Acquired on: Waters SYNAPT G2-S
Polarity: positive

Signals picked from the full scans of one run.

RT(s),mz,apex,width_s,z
270,401.951,7.5e2,4,-
270,293.028,5.5e2,6,-
270,662.829,4.5e2,3,-
271,205.997,2.0e3,8,-
271,625.849,1.7e3,5,-
271,821.801,1.1e3,5,-
271,723.825,9.6e2,4,-
271,132.102,8.2e2,8,-
271,464.876,8.1e2,4,-
271,160.096,7.3e2,9,-
271,427.968,6.4e2,5,-
271,114.092,4.6e2,7,-
271,457.898,4.0e2,4,-
272,368.968,9.3e2,6,-
272,255.134,8.1e2,11,-
272,179.982,5.9e2,7,-
272,279.109,5.7e2,5,-
272,788.819,5.2e2,4,-
272,250.035,4.9e2,5,-
273,267.110,1.9e3,8,1
273,182.057,1.1e3,9,-
273,368.899,6.3e2,9,-
273,226.084,5.3e2,7,-
273,242.079,5.2e2,7,-
273,191.981,4.4e2,9,-
275,529.869,1.6e3,9,-
275,285.154,6.5e2,17,-
275,348.926,5.8e2,7,-
275,694.834,4.4e2,8,-
275,212.079,4.4e2,8,-
276,262.163,1.8e3,8,1
276,188.128,1.0e3,9,-
276,511.898,9.9e2,9,-
276,815.855,7.5e2,5,-
276,837.836,4.7e2,6,-
276,531.868,3.9e2,8,-
277,326.946,2.0e3,10,-
277,262.164,1.9e3,8,1
277,451.960,1.7e3,11,1
277,489.915,1.5e3,9,-
277,827.000,1.3e3,8,1
277,652.885,1.0e3,12,-
277,361.364,8.5e2,17,-
277,674.869,6.7e2,6,-
277,654.882,6.5e2,9,-
277,245.150,6.4e2,12,-
277,325.138,4.5e2,11,-
277,491.915,3.9e2,11,-
278,789.047,1.5e3,7,1
278,701.992,9.5e2,10,-
278,739.943,8.5e2,6,1
278,614.930,7.2e2,9,1
278,349.115,6.8e2,10,-
278,491.907,6.4e2,9,-
278,284.330,6.0e2,17,1
278,664.029,5.2e2,7,-
278,142.097,4.3e2,8,-
278,721.961,4.0e2,5,1
279,458.175,1.2e3,4,-
279,701.985,1.1e3,9,1
279,376.048,1.1e3,5,-
279,576.974,1.1e3,9,-
279,239.138,8.7e2,5,-
279,124.087,7.5e2,8,-
279,255.074,5.4e2,6,-
279,811.030,4.0e2,10,-
279,773.073,3.8e2,6,-
280,288.991,1.3e3,12,-
280,251.036,1.1e3,9,-
280,444.160,1.0e3,12,1
280,501.062,9.0e2,8,-
280,163.968,8.7e2,10,-
280,253.129,5.2e2,8,-
280,705.372,4.6e2,6,-
280,540.017,4.5e2,9,-
281,130.086,1.8e3,16,-
281,206.102,1.3e3,11,-
281,188.091,7.0e2,8,-
281,157.097,5.6e2,7,-
281,477.100,5.3e2,4,-
281,741.939,4.6e2,10,-
281,848.985,4.4e2,10,-
281,456.157,4.4e2,5,-
281,791.037,4.0e2,7,-
282,337.088,9.7e2,14,-
282,166.072,7.5e2,11,1
282,376.051,7.4e2,3,-
282,288.982,6.6e2,11,-
283,271.059,8.7e2,5,-
283,212.103,8.5e2,7,-
283,213.123,8.4e2,6,-
283,158.092,8.4e2,9,-
283,104.071,8.0e2,12,-
283,123.055,7.2e2,9,-
283,148.096,5.6e2,10,-
283,152.082,5.2e2,7,-
283,143.081,4.1e2,8,-
283,138.055,3.7e2,15,-
284,228.144,1.3e3,7,-
284,705.379,9.6e2,9,1
